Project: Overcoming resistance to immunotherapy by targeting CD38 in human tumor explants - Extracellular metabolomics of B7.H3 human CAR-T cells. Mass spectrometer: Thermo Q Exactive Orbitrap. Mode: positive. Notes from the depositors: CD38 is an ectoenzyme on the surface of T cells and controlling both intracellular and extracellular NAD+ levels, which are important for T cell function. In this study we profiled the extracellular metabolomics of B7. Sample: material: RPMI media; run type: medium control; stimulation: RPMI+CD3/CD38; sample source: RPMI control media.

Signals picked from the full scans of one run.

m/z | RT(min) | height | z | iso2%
174.132 | 5.48 | 5.0e5 | - | -
255.130 | 5.48 | 4.0e5 | - | -
192.066 | 5.50 | 2.9e6 | - | -
316.137 | 5.50 | 2.4e6 | - | -
136.076 | 5.50 | 2.4e6 | - | -
102.066 | 5.50 | 1.0e6 | - | -
241.082 | 5.50 | 9.7e5 | - | -
146.060 | 5.50 | 7.3e5 | - | -
120.045 | 5.50 | 4.9e5 | - | -
210.080 | 5.50 | 4.8e5 | - | -
319.116 | 5.50 | 4.5e5 | - | -
313.152 | 5.50 | 4.2e5 | - | -
169.061 | 5.50 | 3.5e5 | - | -
245.150 | 5.53 | 2.0e6 | - | -
132.085 | 5.53 | 1.5e6 | - | -
175.119 | 5.53 | 9.5e5 | - | -
420.150 | 5.53 | 9.1e5 | - | -
269.124 | 5.53 | 7.1e5 | - | -
416.261 | 5.53 | 6.5e5 | - | -
86.088 | 5.53 | 4.1e5 | - | -
115.123 | 5.53 | 4.0e5 | - | -
132.143 | 5.55 | 2.9e6 | - | -
86.094 | 5.55 | 1.9e6 | - | -
138.116 | 5.55 | 1.5e6 | - | -
221.092 | 5.57 | 2.4e6 | 1 | -
86.118 | 5.57 | 7.7e5 | - | -
230.114 | 5.59 | 1.6e6 | - | -
132.119 | 5.59 | 1.5e6 | - | -
86.106 | 5.59 | 4.4e5 | - | -
130.050 | 5.59 | 4.1e5 | - | -
95.061 | 5.61 | 3.7e5 | - | -
132.112 | 5.63 | 1.5e6 | - | -
526.223 | 5.63 | 1.3e6 | 1 | -
329.094 | 5.63 | 3.7e5 | - | -
86.100 | 5.65 | 1.8e6 | - | -
227.086 | 5.65 | 5.1e5 | - | -
270.145 | 5.65 | 3.9e5 | - | -
132.066 | 5.65 | 3.6e5 | - | -
257.077 | 5.65 | 3.5e5 | - | -
112.112 | 5.69 | 4.0e5 | - | -
276.090 | 5.69 | 3.9e5 | - | -
142.050 | 5.69 | 3.8e5 | - | -
109.101 | 5.69 | 3.5e5 | - | -
112.087 | 5.71 | 1.8e6 | - | -
73.076 | 5.71 | 1.2e6 | - | -
140.082 | 5.71 | 8.7e5 | - | -
97.076 | 5.71 | 6.7e5 | - | -
98.071 | 5.71 | 6.7e5 | - | -
110.071 | 5.71 | 6.5e5 | - | -
152.082 | 5.71 | 6.0e5 | - | -
151.144 | 5.71 | 6.0e5 | - | -
244.154 | 5.71 | 6.0e5 | - | -
102.066 | 5.71 | 5.2e5 | - | -
237.196 | 5.71 | 4.4e5 | - | -
164.092 | 5.71 | 4.3e5 | - | -
176.092 | 5.71 | 4.3e5 | - | -
138.067 | 5.71 | 4.2e5 | - | -
102.091 | 5.71 | 4.1e5 | - | -
113.071 | 5.71 | 3.9e5 | - | -
154.098 | 5.71 | 3.9e5 | - | -
171.149 | 5.71 | 3.9e5 | - | -
85.028 | 5.71 | 3.5e5 | - | -
370.234 | 5.72 | 1.6e6 | 1 | -
294.101 | 5.72 | 1.6e6 | 1 | -
320.134 | 5.72 | 1.1e6 | - | -
153.066 | 5.72 | 4.3e5 | - | -
687.215 | 5.72 | 4.3e5 | - | -
207.124 | 5.72 | 3.8e5 | - | -
172.133 | 5.74 | 1.5e6 | 1 | -
158.081 | 5.74 | 1.1e6 | - | -
186.076 | 5.74 | 6.6e5 | - | -
123.041 | 5.74 | 6.3e5 | - | -
202.119 | 5.74 | 5.0e5 | - | -
168.077 | 5.74 | 3.8e5 | - | -
239.139 | 5.76 | 1.4e6 | 1 | -
160.097 | 5.76 | 1.1e6 | - | -
217.119 | 5.76 | 9.3e5 | - | -
163.072 | 5.76 | 6.1e5 | - | -
242.114 | 5.76 | 4.5e5 | - | -
232.082 | 5.76 | 4.4e5 | - | -
194.085 | 5.78 | 1.1e6 | - | -
286.140 | 5.78 | 8.5e5 | - | -
164.067 | 5.78 | 4.1e5 | - | -
112.051 | 5.82 | 2.0e6 | - | -
275.124 | 5.82 | 5.3e5 | - | -
396.131 | 5.82 | 4.0e5 | - | -
84.081 | 5.82 | 3.7e5 | - | -
132.062 | 5.84 | 1.8e6 | - | -
350.182 | 5.84 | 1.7e6 | 1 | -
86.076 | 5.84 | 6.3e5 | - | -
162.076 | 5.84 | 5.9e5 | - | -
358.197 | 5.84 | 4.4e5 | - | -
172.108 | 5.84 | 3.9e5 | - | -
193.155 | 5.86 | 2.5e6 | 1 | -
304.150 | 5.88 | 2.4e6 | 1 | -
106.086 | 5.88 | 1.2e6 | - | -
265.118 | 5.88 | 4.0e5 | - | -
75.031 | 5.88 | 3.9e5 | - | -
132.142 | 5.90 | 2.3e6 | - | -
118.080 | 5.90 | 1.4e6 | - | -
195.038 | 5.90 | 1.0e6 | - | -
122.072 | 5.90 | 3.5e5 | - | -
118.120 | 5.92 | 1.0e6 | - | -
86.118 | 5.92 | 8.3e5 | - | -
392.288 | 5.92 | 3.6e5 | - | -
86.094 | 5.94 | 2.2e6 | - | -
326.192 | 5.94 | 8.6e5 | - | -
223.165 | 5.94 | 8.5e5 | - | -
288.192 | 5.94 | 7.2e5 | - | -
132.061 | 5.95 | 2.7e6 | - | -
133.108 | 5.95 | 2.1e6 | - | -
132.110 | 5.95 | 2.1e6 | - | -
80.050 | 5.95 | 1.2e6 | - | -
118.094 | 5.95 | 1.1e6 | - | -
115.076 | 5.95 | 9.3e5 | - | -
86.075 | 5.95 | 9.2e5 | - | -
463.158 | 5.95 | 3.5e5 | - | -
176.066 | 5.97 | 2.0e6 | - | -
416.261 | 5.97 | 1.0e6 | - | -
156.042 | 5.97 | 8.0e5 | - | -
134.109 | 5.99 | 2.1e6 | 1 | -
309.127 | 5.99 | 1.9e6 | - | -
176.139 | 5.99 | 1.8e6 | - | -
118.052 | 5.99 | 1.7e6 | - | -
112.087 | 5.99 | 1.5e6 | - | -
132.120 | 5.99 | 1.0e6 | - | -
81.045 | 5.99 | 9.1e5 | - | -
236.124 | 5.99 | 8.7e5 | - | -
118.101 | 5.99 | 7.5e5 | - | -
86.105 | 5.99 | 4.3e5 | - | -
119.084 | 6.01 | 2.9e6 | - | -
132.085 | 6.01 | 1.5e6 | - | -
118.072 | 6.01 | 1.1e6 | - | -
82.065 | 6.01 | 1.0e6 | - | -
132.119 | 6.01 | 1.0e6 | - | -
118.077 | 6.01 | 9.2e5 | - | -
86.088 | 6.01 | 5.0e5 | - | -
134.102 | 6.01 | 3.6e5 | - | -
87.094 | 6.03 | 1.2e6 | - | -
291.203 | 6.03 | 9.4e5 | - | -
100.076 | 6.03 | 3.9e5 | - | -
132.143 | 6.05 | 2.4e6 | - | -
217.082 | 6.09 | 8.9e5 | - | -
132.113 | 6.09 | 6.7e5 | - | -
228.098 | 6.09 | 4.6e5 | - | -
203.055 | 6.11 | 4.5e5 | - | -
140.068 | 6.13 | 2.3e6 | - | -
257.147 | 6.13 | 1.4e6 | - | -
248.149 | 6.15 | 1.2e6 | - | -
225.087 | 6.15 | 1.2e6 | - | -
86.100 | 6.15 | 9.5e5 | - | -
86.101 | 6.15 | 4.8e5 | - | -
90.066 | 6.16 | 9.2e5 | - | -
190.077 | 6.16 | 9.2e5 | - | -
309.127 | 6.18 | 3.2e6 | - | -
112.087 | 6.18 | 2.0e6 | - | -
239.086 | 6.18 | 5.4e5 | - | -
207.104 | 6.18 | 5.4e5 | - | -
277.103 | 6.18 | 5.3e5 | - | -
142.123 | 6.18 | 5.1e5 | - | -
150.046 | 6.18 | 4.7e5 | - | -
97.076 | 6.18 | 4.2e5 | - | -
102.066 | 6.18 | 3.9e5 | - | -
230.129 | 6.18 | 3.7e5 | - | -
173.056 | 6.20 | 2.0e6 | - | -
132.098 | 6.20 | 2.0e6 | - | -
276.108 | 6.20 | 6.8e5 | - | -
205.090 | 6.20 | 5.9e5 | - | -
181.097 | 6.20 | 5.1e5 | - | -
188.140 | 6.20 | 4.5e5 | - | -
273.160 | 6.20 | 4.1e5 | - | -
171.028 | 6.20 | 3.7e5 | - | -
207.124 | 6.20 | 3.7e5 | - | -
223.108 | 6.20 | 3.5e5 | - | -
322.107 | 6.22 | 9.1e5 | - | -
119.084 | 6.22 | 5.6e5 | - | -
249.108 | 6.22 | 3.6e5 | - | -
148.061 | 6.24 | 2.3e6 | - | -
170.060 | 6.24 | 2.1e6 | 1 | -
207.104 | 6.24 | 7.7e5 | - | -
189.068 | 6.24 | 5.6e5 | - | -
205.087 | 6.26 | 1.0e6 | - | -
143.073 | 6.26 | 9.9e5 | - | -
150.050 | 6.26 | 9.1e5 | - | -
377.146 | 6.26 | 6.1e5 | - | -
252.134 | 6.26 | 3.5e5 | - | -
132.081 | 6.28 | 3.3e6 | - | -
150.052 | 6.28 | 2.7e6 | - | -
249.061 | 6.28 | 1.4e6 | - | -
206.095 | 6.28 | 1.1e6 | - | -
409.187 | 6.28 | 9.6e5 | 1 | -
142.065 | 6.28 | 7.0e5 | - | -
243.053 | 6.28 | 6.4e5 | - | -
115.054 | 6.28 | 5.8e5 | - | -
205.110 | 6.28 | 5.8e5 | - | -
145.072 | 6.28 | 4.5e5 | - | -
237.196 | 6.28 | 4.1e5 | - | -
138.055 | 6.30 | 1.6e6 | - | -
188.080 | 6.30 | 1.3e6 | - | -
188.062 | 6.30 | 1.2e6 | - | -
